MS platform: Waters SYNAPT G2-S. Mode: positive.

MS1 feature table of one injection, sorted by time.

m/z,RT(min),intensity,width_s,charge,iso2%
621.3946,1.47,3.4e3,24,-,-
665.4257,1.47,3.2e3,12,-,-
600.4663,1.47,2.7e3,24,-,-
644.4927,1.47,1.9e3,41,-,-
737.4828,1.47,1.6e3,17,-,-
638.3919,1.47,1.6e3,29,-,-
457.1247,1.53,3.5e3,12,-,-
425.1354,1.53,2.2e3,15,-,-
813.4946,1.53,1.9e3,12,-,-
834.2392,1.59,5.2e3,37,-,-
631.1162,1.59,9.7e2,45,-,-
332.3308,1.67,3.7e5,17,1,3
304.2993,1.67,9.5e4,25,-,-
240.2684,1.67,8.6e3,25,1,-
212.2370,1.67,6.2e3,17,-,-
361.3651,1.67,5.3e3,25,-,-
306.3067,1.67,1.9e3,29,-,-
214.2527,1.67,1.2e3,52,-,-
284.3310,1.73,1.4e5,12,1,-
371.1034,1.73,2.0e3,32,-,-
346.3092,1.73,1.7e3,22,-,-
368.4237,1.73,1.7e3,29,-,-
268.2998,1.73,8.5e2,20,-,-
286.3096,1.81,1.0e4,25,-,-
348.3257,1.81,3.1e3,17,1,-
230.1510,1.81,8.0e2,102,-,-
258.2791,1.86,6.2e4,17,1,-
102.0919,1.86,1.4e3,24,-,-
240.2320,1.94,1.5e5,15,1,-
381.2502,1.94,5.1e4,15,-,-
230.2478,1.94,4.3e4,15,1,-
268.2631,1.94,4.0e4,15,-,-
343.2948,1.94,2.3e4,15,-,-
409.2810,1.94,1.3e4,15,-,-
296.2933,1.94,1.1e4,33,-,-
365.1558,1.94,8.6e3,15,-,-
409.1818,1.94,8.4e3,24,-,-
324.3256,1.94,6.7e3,28,-,-
453.2082,1.94,6.5e3,24,-,-
321.1304,1.94,6.3e3,15,-,-
497.2346,1.94,5.7e3,15,-,-
217.1044,1.94,4.4e3,41,-,-
277.1042,1.94,4.0e3,24,-,-
256.9643,1.94,3.1e3,187,-,-
305.1551,1.94,2.5e3,20,-,-
261.1298,1.94,2.4e3,24,-,-
520.3304,1.94,2.1e3,45,-,-
608.3818,1.94,1.9e3,15,-,-
294.2039,1.94,1.4e3,12,-,-
226.1800,2.00,1.0e4,20,1,-
209.1533,2.00,9.4e3,17,1,-
483.2189,2.00,4.7e3,12,-,-
184.1799,2.00,8.8e2,40,-,-
845.6850,2.00,8.3e2,89,-,-
439.1926,2.06,4.0e3,15,-,-
379.1923,2.06,1.1e3,20,-,-
395.1661,2.14,2.3e3,20,-,-
335.1670,2.20,1.0e3,37,-,-
522.5955,2.34,7.7e2,337,-,-
327.2008,2.34,7.0e2,114,-,-
631.1089,2.48,9.1e2,73,-,-
707.1217,2.48,7.9e2,41,-,-
536.1633,2.53,3.2e3,139,-,-
613.1797,2.53,2.0e3,82,-,-
296.2944,2.53,9.8e2,72,-,-
170.1322,2.53,7.9e2,25,-,-
139.9149,2.61,2.3e3,109,-,-
268.2631,2.67,3.7e3,53,1,-
688.1979,2.67,2.1e3,80,-,-
483.2186,2.67,1.2e3,33,-,-
351.1420,2.67,1.2e3,52,-,-
139.1227,2.67,8.9e2,40,-,-
423.2185,2.67,8.6e2,25,-,-
763.2092,2.67,7.5e2,94,-,-
371.2240,2.67,7.4e2,33,-,-
242.2845,2.67,7.2e2,40,-,-
142.0351,2.75,1.3e3,89,-,-
614.1781,2.75,1.1e3,77,-,-
527.2423,2.75,9.6e2,37,-,-
541.2598,2.75,7.6e2,109,-,-
782.1462,2.75,7.4e2,159,1,-
371.3273,2.75,7.2e2,37,-,-
610.1818,2.81,1.2e4,142,1,45
112.8959,2.81,7.0e3,117,-,-
289.1401,2.81,8.5e2,85,-,-
240.2322,2.89,1.4e4,49,1,-
114.8931,2.89,3.0e3,114,-,-
705.1291,2.89,2.1e3,134,-,-
140.0020,2.89,1.5e3,298,-,-
499.1511,2.89,1.1e3,117,-,-
537.1645,2.95,1.8e3,97,1,-
365.2762,2.95,1.2e3,45,-,-
301.2852,2.95,9.2e2,28,-,-
382.2537,3.01,1.7e3,57,-,-
150.1127,3.09,2.5e3,17,-,-
836.2360,3.09,1.6e3,268,-,-
209.1536,3.15,2.5e3,207,-,-
706.1299,3.15,1.4e3,105,-,-
347.1814,3.37,1.3e3,77,-,-
722.5167,3.37,9.8e2,45,-,-
817.6564,3.42,9.6e2,25,-,-
843.6845,3.48,1.1e3,32,-,-
351.0992,3.56,9.1e2,194,-,-
294.2060,3.62,7.9e2,105,-,-
459.4741,3.70,1.1e3,122,-,-
346.3058,3.70,7.9e2,24,-,-
497.2341,3.76,1.3e3,114,-,-
706.1344,3.76,1.2e3,37,-,-
836.2252,3.76,1.2e3,77,-,-
779.1478,3.84,2.4e3,187,1,-
845.6945,3.84,1.4e3,40,1,-
399.2501,3.84,7.6e2,77,-,-
835.2360,3.90,3.2e3,216,-,-
751.2306,3.90,2.0e3,244,-,-
846.6919,3.90,7.7e2,94,-,-
170.1306,3.90,7.4e2,20,-,-
365.1562,3.96,2.7e3,301,-,-
762.2201,4.04,1.6e3,49,1,-
375.2130,4.18,1.0e3,170,-,-
497.2391,4.18,9.1e2,37,-,-
357.0691,4.18,7.9e2,37,-,-
312.3626,4.18,7.2e2,247,-,-
787.6149,4.18,7.1e2,69,-,-
731.1320,4.31,9.5e2,179,1,-
499.1513,4.31,8.7e2,25,-,-
321.1302,4.37,2.5e3,269,-,-
409.1823,4.37,2.1e3,256,1,-
707.1267,4.37,1.2e3,69,-,-
302.1954,4.37,9.8e2,44,-,-
349.1828,4.37,7.9e2,171,-,-
388.3928,4.37,7.8e2,227,-,-
688.1887,4.43,7.2e2,32,-,-
831.6887,4.51,8.8e2,28,-,-
289.1407,4.51,8.3e2,101,-,-
453.2084,4.65,1.6e3,263,-,-
192.1381,4.65,7.2e2,109,-,-
541.2562,4.71,8.1e2,62,-,-
789.6270,4.71,7.2e2,60,1,-
585.2852,4.79,9.7e2,97,-,-
803.6476,4.79,8.9e2,105,1,-
787.5961,4.79,7.5e2,175,-,-
402.3563,4.85,9.6e2,125,-,-
487.5025,4.85,8.1e2,85,-,-
226.1800,4.90,3.6e3,211,-,-
515.5381,4.90,1.1e3,77,-,-
831.6741,4.98,1.4e3,60,-,-
815.6348,4.98,1.0e3,57,-,-
750.5579,5.12,1.6e3,25,1,-
184.1805,5.12,8.6e2,179,-,-
762.2198,5.18,1.4e3,97,-,-
843.6848,5.26,1.9e3,37,-,-
845.6963,5.26,1.5e3,89,-,-
829.6626,5.26,1.3e3,37,-,-
843.6770,5.32,2.0e3,57,-,-
780.1503,5.32,1.4e3,80,1,-
410.2831,5.32,7.9e2,98,-,-
497.2331,5.38,1.1e3,85,-,-
515.5348,5.46,1.0e3,89,-,-
845.6827,5.52,9.8e2,40,-,-
430.3875,5.52,9.6e2,222,-,-
439.1905,5.52,8.9e2,44,-,-
327.1999,5.65,8.9e2,147,-,-
817.6624,5.79,1.6e3,70,1,-
789.6296,5.93,1.0e3,49,-,-
688.2036,5.93,7.5e2,65,-,-
395.1720,5.99,7.8e2,37,-,-
325.1893,5.99,7.4e2,80,-,-
801.6405,5.99,7.3e2,73,-,-
750.5569,6.07,1.4e3,28,-,-
845.6873,6.07,1.3e3,40,-,-
787.6015,6.13,8.2e2,20,-,-
439.1929,6.32,8.1e2,159,-,-
752.2405,6.46,7.5e2,25,-,-
843.6666,6.60,1.1e3,24,-,-
497.2381,6.60,7.6e2,28,-,-
369.3834,6.68,7.1e2,154,-,-
816.6490,6.74,9.3e2,147,-,-
814.6252,6.74,7.6e2,97,-,-
222.1696,6.80,1.3e3,89,-,-
383.2499,6.88,8.2e2,191,-,-
497.2345,6.88,7.9e2,80,-,-
831.6749,6.94,1.6e3,45,-,-
789.6335,6.94,1.1e3,137,1,29
325.1884,6.94,7.8e2,49,-,-
347.1843,6.94,7.4e2,45,-,-
335.1099,6.94,7.2e2,142,-,-
409.2811,7.02,3.2e3,313,1,-
815.6541,7.02,1.8e3,52,1,-
111.0918,7.02,1.6e3,53,-,-
266.1958,7.02,1.4e3,40,-,-
781.1471,7.02,1.4e3,24,-,-
789.6406,7.02,1.3e3,40,-,-
170.1288,7.02,1.0e3,53,-,-
830.6619,7.02,8.7e2,45,-,-
347.1781,7.02,8.0e2,139,-,-
832.2376,7.07,1.6e4,24,-,-
833.2384,7.07,1.4e4,24,-,-
834.2371,7.07,1.2e4,24,1,30
355.0691,7.07,5.3e3,24,1,21
281.0508,7.07,3.6e3,24,-,-
217.1046,7.07,3.2e3,24,-,-
429.2389,7.07,3.2e3,17,-,-
429.0867,7.07,2.6e3,24,1,26
701.4075,7.07,2.6e3,24,1,22
341.0176,7.07,2.4e3,24,1,-
843.6798,7.07,2.4e3,28,1,-
252.1708,7.07,1.8e3,20,-,-
204.1133,7.07,1.8e3,17,-,-
803.6498,7.07,1.8e3,33,-,-
226.1433,7.07,1.7e3,20,-,-
465.3432,7.07,1.7e3,97,1,-
224.1279,7.07,1.5e3,28,-,-
415.0349,7.07,1.4e3,28,1,-
457.2722,7.07,1.3e3,33,-,-
323.1963,7.07,1.3e3,72,-,-
731.1330,7.07,1.3e3,37,1,-
503.1035,7.07,1.2e3,24,1,-
801.6374,7.07,1.2e3,33,1,-
815.6301,7.07,1.1e3,28,-,-
832.6898,7.07,1.1e3,73,-,-
787.6070,7.07,1.1e3,94,1,-
509.3595,7.07,1.1e3,17,-,-
150.1125,7.07,1.0e3,17,-,-
297.2155,7.07,9.7e2,25,-,-
231.0838,7.07,9.5e2,17,-,-
221.0844,7.07,9.1e2,28,-,-
533.3416,7.07,8.1e2,117,-,-
309.1883,7.07,8.0e2,33,-,-
399.2500,7.07,7.9e2,25,-,-
375.0982,7.07,7.9e2,17,-,-
225.1604,7.07,7.4e2,60,-,-
585.3546,7.07,7.4e2,28,-,-
759.5652,7.07,7.2e2,69,-,-
381.2502,7.15,8.2e3,342,-,-
761.2171,7.15,4.9e3,28,1,-
845.6962,7.15,2.2e3,69,1,-
815.6449,7.15,2.2e3,45,1,-
351.0985,7.15,1.7e3,25,-,-
176.1281,7.15,1.5e3,57,-,-
437.3125,7.15,1.4e3,191,1,-
827.6488,7.15,1.2e3,65,1,-
818.6693,7.15,1.2e3,24,1,-
121.0397,7.15,1.1e3,20,-,-
139.0503,7.15,9.5e2,17,-,-
775.6158,7.15,9.5e2,85,-,-
607.4672,7.15,8.9e2,40,-,-
750.5154,7.15,8.7e2,12,-,-
206.1175,7.15,8.2e2,24,-,-
489.3162,7.15,8.1e2,24,-,-
846.6967,7.15,7.8e2,137,-,-
353.2187,7.15,7.7e2,244,-,-
125.1081,7.15,7.7e2,20,-,-
129.1023,7.15,7.3e2,32,-,-
178.1436,7.21,3.5e3,85,-,-
841.6634,7.21,1.9e3,65,1,-
829.6618,7.21,1.7e3,94,1,-
835.5901,7.21,7.1e2,20,-,-
222.1696,7.35,2.9e3,37,-,-
191.1373,7.35,7.5e2,40,-,-
118.0863,7.41,8.4e3,235,1,-
156.0422,7.49,3.0e3,90,-,-
382.2533,7.49,1.7e3,285,-,-
170.1652,7.49,1.4e3,85,-,-
813.6234,7.49,8.4e2,94,-,-
134.1177,7.63,8.7e3,110,-,-
178.8736,7.63,1.2e3,135,-,-
723.5100,7.63,8.2e2,154,-,-
779.1468,7.63,7.7e2,49,-,-
191.1403,7.63,7.3e2,82,-,-
327.2015,7.69,1.0e3,35,-,-
178.1437,7.74,5.8e3,25,1,-
120.9824,7.74,8.0e2,50,-,-
179.0352,7.82,1.3e3,53,-,-
181.0334,7.82,7.9e2,50,-,-
722.5058,7.88,2.4e3,109,-,-
144.9273,7.88,9.3e2,122,-,-
176.8753,7.96,5.0e3,142,-,-
200.1754,7.96,1.6e3,35,-,-
125.0260,7.96,7.8e2,28,-,-
134.1177,8.02,1.5e4,20,1,-
160.9012,8.02,3.4e3,130,-,-
271.2013,8.02,1.3e3,86,-,-
702.4030,8.02,8.2e2,94,-,-
124.0245,8.10,3.4e3,70,-,-
190.1435,8.10,3.1e3,102,-,-
164.1281,8.10,2.2e3,25,-,-
240.9869,8.10,1.3e3,25,-,-
278.9529,8.10,1.2e3,37,-,-
376.9309,8.10,9.8e2,37,-,-
160.1808,8.10,9.4e2,37,-,-
294.9287,8.10,8.2e2,122,-,-
352.8867,8.10,7.3e2,97,-,-
136.9401,8.10,7.1e2,49,-,-
162.8996,8.16,8.7e2,77,-,-
813.5927,8.16,7.1e2,24,-,-
171.1492,8.22,8.3e3,32,1,-
188.1759,8.22,6.9e3,25,1,-
112.1122,8.22,1.7e3,65,-,-
129.1388,8.22,1.6e3,73,-,-
126.1279,8.22,1.4e3,40,-,-
360.9568,8.22,7.7e2,65,-,-
100.0758,8.30,3.2e3,49,-,-
117.1025,8.30,8.9e2,28,-,-
312.2275,8.30,8.6e2,122,-,-
430.0928,8.30,7.8e2,36,-,-
139.0502,8.36,2.3e3,22,-,-
817.6691,8.36,1.7e3,142,-,-
206.1169,8.36,1.0e3,49,-,-
227.1405,8.36,9.2e2,61,-,-
277.1029,8.36,7.2e2,25,-,-
284.1367,8.44,5.4e3,42,1,-
121.0396,8.44,1.4e3,61,-,-
322.2119,8.44,1.2e3,212,-,-
842.6705,8.44,1.0e3,89,-,-
206.1378,8.44,9.5e2,24,-,-
815.6606,8.50,8.0e2,25,-,-
838.2396,8.50,7.3e2,22,-,-
745.5406,8.50,7.2e2,40,-,-
246.1809,8.58,2.8e4,37,1,-
817.6594,8.58,2.0e3,111,-,-
457.2706,8.58,1.4e3,61,-,-
258.1331,8.58,9.6e2,20,-,-
343.0150,8.58,8.9e2,99,-,-
841.6531,8.58,8.7e2,37,-,-
401.2354,8.58,7.6e2,82,-,-
194.1175,8.64,3.8e3,106,-,-
309.2166,8.64,1.7e3,200,-,-
252.1224,8.64,1.3e3,29,-,-
299.1136,8.64,7.9e2,40,-,-
608.3858,8.64,7.6e2,114,-,-
210.1114,8.64,7.3e2,91,-,-
286.1353,8.64,7.3e2,37,-,-
710.2041,8.64,7.2e2,61,-,-
459.2781,8.64,7.1e2,44,-,-
226.1436,8.69,2.0e3,139,-,-
787.6159,8.69,1.5e3,32,-,-
813.6319,8.69,1.0e3,66,-,-
775.6116,8.69,7.4e2,57,-,-
290.1732,8.69,7.2e2,148,-,-
786.5932,8.69,7.1e2,57,-,-
341.0174,8.77,3.6e3,221,-,-
339.2264,8.77,1.6e3,22,-,-
829.6645,8.77,1.6e3,77,-,-
831.6822,8.77,1.6e3,52,1,24
429.2386,8.83,1.8e3,103,-,-
430.0871,8.83,1.5e3,106,-,-
207.0321,8.83,1.3e3,168,-,-
127.0729,8.83,9.8e2,114,-,-
195.1221,8.83,9.8e2,183,-,-
701.4134,8.83,9.1e2,24,-,-
410.2829,8.83,7.6e2,49,-,-
371.1028,8.83,7.5e2,102,-,-
844.6862,8.83,7.1e2,143,-,-
281.0506,8.91,4.7e3,274,-,-
356.0697,8.91,2.7e3,196,-,-
503.1055,8.91,1.7e3,99,-,-
664.4552,8.91,1.3e3,225,-,-
801.6296,8.91,1.2e3,69,-,-
283.0484,8.91,1.1e3,175,-,-
383.2491,8.91,8.0e2,37,-,-
354.2017,8.97,2.6e3,17,-,-
297.2166,8.97,1.9e3,281,1,-
164.0918,8.97,1.5e3,69,-,-
148.0968,8.97,1.5e3,74,-,-
133.0859,8.97,1.4e3,395,-,-
221.0844,8.97,1.3e3,180,-,-
283.1743,8.97,9.8e2,326,-,-
252.1958,8.97,8.6e2,195,-,-
750.5173,8.97,7.7e2,106,-,-
210.1851,8.97,7.4e2,253,-,-
839.6222,8.97,7.1e2,45,-,-
236.1637,8.97,7.1e2,94,-,-
835.2364,9.05,7.6e3,277,1,23
787.6063,9.05,1.1e3,32,-,-
399.2492,9.05,1.0e3,143,-,-
325.2118,9.05,1.0e3,82,-,-
816.6552,9.05,9.3e2,25,-,-
841.6527,9.05,9.2e2,37,-,-
210.1563,9.05,8.6e2,61,-,-
327.1993,9.11,1.3e3,114,-,-
342.0173,9.11,1.1e3,185,-,-
831.6891,9.11,9.6e2,54,-,-
182.1902,9.11,8.8e2,391,-,-
125.1081,9.11,8.0e2,45,-,-
429.0873,9.17,3.3e3,224,-,-
224.1280,9.17,3.2e3,102,-,-
357.0673,9.17,1.6e3,180,1,-
204.1130,9.17,1.2e3,81,-,-
294.2063,9.17,9.8e2,123,-,-
355.0690,9.25,6.4e3,245,-,-
241.1180,9.25,1.0e3,25,-,-
789.6277,9.25,9.7e2,57,-,-
282.0509,9.31,1.5e3,131,-,-
311.2008,9.31,1.1e3,37,-,-
431.0851,9.31,1.0e3,163,-,-
750.5252,9.31,8.1e2,86,-,-
415.0355,9.39,2.1e3,175,-,-
843.6883,9.39,1.5e3,29,-,-
745.5445,9.39,8.3e2,111,-,-
803.6553,9.39,8.2e2,54,-,-
